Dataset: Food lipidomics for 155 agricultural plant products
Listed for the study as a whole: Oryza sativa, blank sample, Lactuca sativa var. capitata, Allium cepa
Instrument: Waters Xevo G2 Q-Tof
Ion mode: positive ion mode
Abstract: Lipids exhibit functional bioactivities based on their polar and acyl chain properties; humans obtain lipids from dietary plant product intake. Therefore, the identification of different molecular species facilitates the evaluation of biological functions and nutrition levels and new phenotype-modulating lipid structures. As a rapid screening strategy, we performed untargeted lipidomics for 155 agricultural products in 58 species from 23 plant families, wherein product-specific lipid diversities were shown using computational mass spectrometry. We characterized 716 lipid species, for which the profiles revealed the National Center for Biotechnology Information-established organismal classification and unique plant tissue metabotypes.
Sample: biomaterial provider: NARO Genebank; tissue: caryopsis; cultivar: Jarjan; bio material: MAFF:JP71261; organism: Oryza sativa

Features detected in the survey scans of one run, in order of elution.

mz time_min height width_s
225.1160 6.01 6.3e2 2
848.6356 6.01 1.2e3 3
804.6741 6.01 8.7e2 2
293.1973 6.01 6.2e2 3
828.6657 6.01 6.0e2 2
420.3164 6.02 1.7e3 7
225.1127 6.02 9.2e2 4
766.6543 6.03 1.2e3 1
741.6370 6.03 9.9e2 5
860.6420 6.03 7.6e2 4
209.1169 6.03 7.2e2 6
393.2957 6.03 6.4e2 4
740.6430 6.03 1.8e3 5
902.7369 6.03 6.6e2 8
185.0833 6.03 6.0e2 4
260.1465 6.04 9.3e2 5
848.6410 6.04 8.6e2 2
102.0914 6.04 7.6e2 7
444.4031 6.04 7.1e2 20
169.0868 6.04 1.7e3 40
859.6374 6.04 1.6e3 3
171.1497 6.04 1.5e3 12
863.6176 6.04 6.7e2 3
828.6536 6.05 1.6e3 5
199.1653 6.05 7.1e2 9
139.0457 6.05 6.9e2 6
245.1382 6.05 6.5e2 6
183.1013 6.06 1.3e3 5
371.3085 6.06 9.6e2 9
155.1065 6.06 9.3e2 6
293.1793 6.06 6.5e2 7
579.5336 6.08 1.1e3 5
690.6503 6.08 9.8e2 5
123.0822 6.08 7.8e2 7
309.2265 6.08 7.1e2 12
722.6123 6.09 1.4e3 5
835.6392 6.09 1.2e3 6
723.6051 6.09 6.1e2 6
129.1026 6.11 1.6e3 7
623.5561 6.11 6.0e2 6
758.2227 6.13 1.1e3 6
668.6224 6.13 1.0e3 4
760.2155 6.13 8.5e2 5
413.2662 6.13 8.1e2 6
906.7736 6.14 1.0e3 4
288.1833 6.14 6.5e2 5
870.6967 6.15 1.5e3 6
928.7609 6.15 1.5e3 8
229.1433 6.15 9.0e2 13
871.7117 6.15 8.6e2 7
188.9549 6.16 1.6e3 6
696.6500 6.16 1.2e3 6
728.6738 6.16 1.2e3 7
804.6700 6.17 1.0e3 11
253.1429 6.17 7.3e2 7
828.6365 6.17 1.5e3 6
605.5446 6.17 1.2e3 4
193.1216 6.17 9.2e2 4
878.6255 6.18 7.4e2 5
997.7772 6.18 6.1e2 6
302.1971 6.18 6.0e2 4
183.1028 6.19 1.2e3 5
239.1240 6.19 8.3e2 6
223.1381 6.19 6.9e2 3
139.0758 6.19 5.9e2 9
852.7204 6.20 6.9e2 5
243.1219 6.20 6.7e2 14
141.0928 6.22 7.3e2 8
123.0800 6.22 6.5e2 6
839.6183 6.23 1.6e3 4
197.1195 6.23 8.6e2 21
225.1137 6.23 7.5e2 5
201.1155 6.24 7.4e2 8
151.0975 6.25 8.8e2 20
1023.8014 6.27 6.7e2 7
171.1506 6.28 1.7e3 15
190.9566 6.28 1.3e3 10
157.0857 6.28 7.9e2 7
213.1161 6.28 6.5e2 11
101.0617 6.28 5.9e2 16
129.1067 6.29 1.6e3 4
932.7877 6.29 1.1e3 18
199.1680 6.30 1.1e3 6
195.1244 6.30 1.1e3 7
876.7916 6.30 1.0e3 5
185.0807 6.30 7.5e2 6
449.3369 6.30 6.4e2 12
211.1312 6.31 1.5e3 14
123.0796 6.31 7.7e2 3
885.7184 6.31 6.2e2 8
905.7732 6.33 7.3e2 10
648.5996 6.33 6.4e2 6
211.1354 6.34 9.9e2 11
849.6568 6.34 8.2e2 5
674.6604 6.35 8.8e2 6
260.1534 6.35 7.9e2 5
706.6054 6.35 7.7e2 6
205.0890 6.35 7.2e2 13
228.2043 6.36 1.5e3 6
846.6950 6.36 1.1e3 8
205.0920 6.36 1.1e3 6
905.7318 6.36 1.1e3 5
845.6867 6.36 1.0e3 6
199.0997 6.37 8.4e2 5
205.0811 6.37 7.7e2 7
241.1445 6.37 7.1e2 5
905.7547 6.39 1.6e3 6
397.3804 6.39 1.6e3 6
880.7568 6.39 1.4e3 6
251.1893 6.39 1.2e3 9
846.7047 6.39 9.4e2 7
226.1811 6.39 6.7e2 9
821.6930 6.41 1.4e3 7
420.3183 6.41 1.3e3 20
930.7886 6.41 8.6e2 7
171.1043 6.41 8.6e2 6
1048.8006 6.41 7.9e2 7
902.7542 6.41 6.4e2 6
861.7312 6.43 1.7e3 8
910.7162 6.43 1.4e3 4
244.1554 6.43 8.3e2 8
119.0896 6.43 6.1e2 6
911.7445 6.44 1.4e3 9
401.2930 6.44 7.7e2 5
139.0511 6.46 7.4e2 4
114.0930 6.46 6.5e2 18
978.7699 6.47 1.5e3 7
213.1135 6.47 9.7e2 9
288.1775 6.47 5.9e2 9
225.1461 6.48 5.9e2 3
169.0898 6.48 1.5e3 5
930.7777 6.48 1.4e3 2
913.7454 6.48 1.3e3 2
928.7566 6.48 5.9e2 5
873.7063 6.49 6.1e2 6
913.7709 6.49 8.9e2 5
167.1075 6.49 7.9e2 2
904.7601 6.49 7.4e2 5
806.6812 6.49 7.4e2 9
269.1383 6.49 6.4e2 9
213.1164 6.50 1.1e3 2
213.1466 6.50 6.2e2 2
862.7389 6.50 5.9e2 2
149.9346 6.50 1.5e3 2
929.7613 6.50 1.1e3 2
293.1791 6.50 6.5e2 3
642.6084 6.50 6.4e2 2
243.1219 6.50 6.0e2 7
879.6338 6.51 9.7e2 2
269.2445 6.51 8.9e2 8
151.1017 6.51 8.1e2 3
205.0847 6.52 9.4e2 2
886.7705 6.52 8.8e2 2
517.2898 6.52 8.8e2 2
620.5735 6.52 1.1e3 3
157.0824 6.52 7.7e2 2
260.1542 6.52 6.7e2 2
211.1341 6.53 1.6e3 5
399.3459 6.53 1.1e3 3
930.7676 6.53 9.3e2 2
862.7155 6.53 9.1e2 3
519.2931 6.53 8.6e2 8
413.2673 6.53 8.0e2 5
304.1727 6.53 7.7e2 3
255.1587 6.53 7.5e2 6
195.1355 6.53 9.1e2 6
839.6750 6.53 1.1e3 3
888.7563 6.53 8.6e2 4
245.1393 6.53 7.2e2 3
933.7475 6.53 7.1e2 3
866.6933 6.53 6.1e2 3
420.3194 6.54 1.5e3 3
879.6454 6.54 1.1e3 3
185.0810 6.54 9.1e2 2
155.1081 6.54 8.9e2 17
908.7695 6.54 8.2e2 3
229.1463 6.54 1.1e3 3
211.1291 6.55 1.4e3 2
839.6500 6.55 1.1e3 2
151.0972 6.55 9.4e2 5
195.1022 6.55 8.3e2 2
167.1088 6.55 7.6e2 2
171.1489 6.55 1.3e3 6
190.9590 6.55 1.2e3 2
201.1134 6.55 8.9e2 3
197.1183 6.55 6.9e2 9
195.1209 6.55 6.7e2 2
156.1114 6.55 6.0e2 5
102.0929 6.55 5.9e2 19
835.7253 6.56 1.1e3 1
260.1508 6.56 1.0e3 2
237.1787 6.56 8.1e2 3
205.0886 6.56 7.7e2 4
267.1608 6.56 6.0e2 1
185.1145 6.56 8.9e2 1
229.1413 6.56 8.3e2 5
929.7511 6.57 1.1e3 3
933.7889 6.57 9.9e2 5
444.4019 6.57 9.4e2 2
171.1034 6.57 9.2e2 15
139.0503 6.57 8.0e2 3
642.6013 6.57 7.7e2 7
909.7882 6.57 6.8e2 4
735.6684 6.57 1.5e3 1
157.0879 6.57 9.4e2 8
427.3820 6.58 1.4e3 4
123.0829 6.58 9.3e2 2
237.1692 6.58 7.3e2 4
269.2090 6.58 6.8e2 2
917.7161 6.58 6.5e2 1
288.1869 6.58 9.9e2 2
371.3138 6.58 8.0e2 2
794.6899 6.58 7.0e2 2
183.1031 6.59 1.2e3 14
928.7475 6.59 1.0e3 4
908.7277 6.59 8.3e2 7
153.0939 6.59 7.0e2 2
860.7529 6.59 5.9e2 3
141.0910 6.60 8.9e2 5
267.1511 6.60 8.0e2 5
704.6524 6.60 7.8e2 4
399.3425 6.60 7.8e2 5
420.3196 6.61 1.4e3 5
934.8039 6.61 1.1e3 5
794.6765 6.61 1.0e3 3
673.5688 6.61 9.5e2 6
935.7993 6.61 6.9e2 3
211.1300 6.62 1.0e3 4
1030.7687 6.62 9.4e2 5
225.1481 6.62 6.3e2 4
255.1604 6.63 7.4e2 6
877.7288 6.63 1.5e3 6
918.7249 6.63 1.1e3 4
928.7674 6.63 1.0e3 4
229.1439 6.63 7.5e2 9
940.7857 6.63 6.5e2 4
251.1863 6.65 1.5e3 7
878.7335 6.65 1.4e3 5
1029.7513 6.65 1.4e3 5
934.6939 6.65 1.3e3 7
694.6603 6.65 9.9e2 5
879.7226 6.65 7.2e2 5
271.1566 6.65 7.1e2 3
954.7963 6.66 1.6e3 6
953.7863 6.66 1.4e3 6
171.1483 6.66 1.1e3 10
832.2403 6.66 1.1e3 6
933.6893 6.67 1.2e3 6
239.1318 6.67 1.1e3 3
195.1367 6.67 7.0e2 3
918.7054 6.68 1.1e3 6
836.7299 6.68 1.1e3 4
887.7708 6.68 1.1e3 6
926.7718 6.68 9.1e2 6
927.7749 6.70 1.8e3 4
399.3495 6.70 8.0e2 6
1025.7823 6.70 7.5e2 3
171.1515 6.71 1.1e3 3
157.0812 6.71 7.8e2 4
859.7070 6.72 6.2e2 4
190.9589 6.72 1.2e3 8
877.7190 6.72 1.2e3 2
213.1550 6.72 6.0e2 4
103.1122 6.73 1.3e3 7
185.1179 6.73 7.2e2 5
269.1388 6.73 6.1e2 3
908.7921 6.73 1.0e3 4
213.1138 6.73 9.9e2 12
288.1808 6.73 9.8e2 2
185.1212 6.73 6.0e2 3
726.6400 6.73 1.1e3 4
847.7320 6.73 1.0e3 2
851.6686 6.73 1.0e3 6
444.4083 6.73 1.0e3 9
1050.8135 6.73 8.1e2 5
201.1113 6.73 7.0e2 11
141.0917 6.73 6.6e2 5
253.1400 6.73 6.5e2 4
907.7615 6.73 6.1e2 3
116.1070 6.73 5.9e2 2
151.0965 6.74 1.2e3 9
886.7622 6.74 6.5e2 2
846.7169 6.74 1.7e3 3
193.1439 6.74 1.1e3 2
195.1265 6.74 9.8e2 5
130.1631 6.74 9.8e2 2
123.0807 6.74 9.0e2 4
260.1490 6.74 8.8e2 5
393.2934 6.74 8.5e2 3
919.7386 6.74 5.9e2 4
773.2688 6.75 1.0e3 3
906.7757 6.75 8.3e2 2
304.1803 6.75 6.5e2 5
109.0643 6.75 7.0e2 2
694.6325 6.76 1.7e3 6
915.7648 6.76 1.7e3 2
205.0885 6.77 8.6e2 5
449.3407 6.77 6.9e2 2
772.2718 6.77 1.6e3 2
864.7507 6.77 1.1e3 3
166.9594 6.77 6.0e2 4
695.6374 6.77 7.6e2 2
229.1044 6.77 7.0e2 2
847.7149 6.77 6.2e2 2
211.1338 6.78 1.4e3 24
699.5807 6.78 7.8e2 3
428.3809 6.78 7.2e2 8
271.1904 6.78 6.3e2 8
188.9589 6.78 1.7e3 53
251.1894 6.78 1.2e3 2
774.2727 6.78 1.2e3 5
413.2679 6.78 9.6e2 4
139.0500 6.78 8.1e2 3
201.1143 6.78 7.4e2 14
919.7249 6.78 7.1e2 5
884.7231 6.78 6.8e2 4
916.7650 6.78 6.4e2 1
213.1520 6.78 6.0e2 2
862.7484 6.79 1.1e3 2
413.2614 6.79 7.6e2 8
444.4088 6.79 1.0e3 3
911.7347 6.79 9.4e2 1
913.7475 6.79 8.2e2 1
197.1170 6.79 7.1e2 10
904.7724 6.80 1.3e3 3
477.3654 6.80 7.2e2 2
115.0768 6.80 6.6e2 2
114.0938 6.80 6.4e2 3
211.0951 6.80 6.2e2 2
399.3445 6.80 1.2e3 16
933.8078 6.80 9.7e2 1
864.7589 6.80 8.0e2 2
179.1089 6.80 7.5e2 1
932.7770 6.81 8.8e2 5
911.7608 6.81 6.0e2 2
190.9595 6.81 1.1e3 2
449.3418 6.81 1.1e3 2
836.7126 6.81 9.1e2 2
680.6199 6.81 8.1e2 4
444.4008 6.81 7.7e2 6
937.7500 6.81 6.0e2 3
913.7863 6.81 6.0e2 3
904.7587 6.81 1.4e3 6
183.1022 6.81 1.4e3 9
229.1366 6.81 1.1e3 4
182.1910 6.81 9.7e2 5
734.6467 6.81 8.3e2 3
309.2300 6.81 6.8e2 7
153.0920 6.82 9.1e2 3
171.1453 6.82 8.8e2 4
155.1078 6.83 8.0e2 19
209.1134 6.83 7.8e2 2
193.1423 6.83 7.4e2 4
207.1596 6.85 9.0e2 9
137.0970 6.85 7.3e2 4
885.7319 6.85 7.0e2 8
546.5221 6.86 1.7e3 7
865.6892 6.86 1.6e3 6
547.5267 6.86 1.1e3 5
225.1131 6.86 5.9e2 12
931.7707 6.87 1.4e3 5
211.1006 6.87 9.4e2 8
932.7921 6.88 1.3e3 10
179.1068 6.88 7.7e2 4
213.1499 6.88 6.3e2 5
902.7778 6.90 1.4e3 5
229.1424 6.90 8.4e2 6
844.7090 6.90 8.0e2 5
151.1014 6.90 7.3e2 9
915.6802 6.90 6.3e2 4
190.9582 6.91 1.3e3 15
959.8050 6.91 1.1e3 5
1004.8548 6.91 8.2e2 5
573.5388 6.91 6.2e2 5
251.1835 6.92 1.5e3 14
895.7396 6.92 1.3e3 3
951.7820 6.92 7.3e2 6
951.7649 6.94 8.7e2 5
572.5431 6.94 8.5e2 3
185.1180 6.94 6.6e2 11
1027.8240 6.94 6.1e2 7
958.7846 6.94 5.9e2 4
215.1238 6.95 6.4e2 6
139.0462 6.95 5.9e2 7
935.7030 6.96 1.1e3 5
955.7955 6.98 1.4e3 7
956.8153 6.98 1.1e3 6
957.7922 6.98 6.2e2 3
260.1529 6.99 1.1e3 4
928.7832 6.99 7.5e2 8
101.0600 6.99 6.6e2 7
909.6733 6.99 6.1e2 4
228.1972 7.00 1.7e3 12
193.1421 7.00 8.1e2 2
195.1211 7.00 6.0e2 12
937.7034 7.00 5.9e2 5
822.7296 7.01 8.9e2 2
393.2918 7.01 6.1e2 4
1052.8122 7.02 9.0e2 5
267.1217 7.02 8.0e2 2
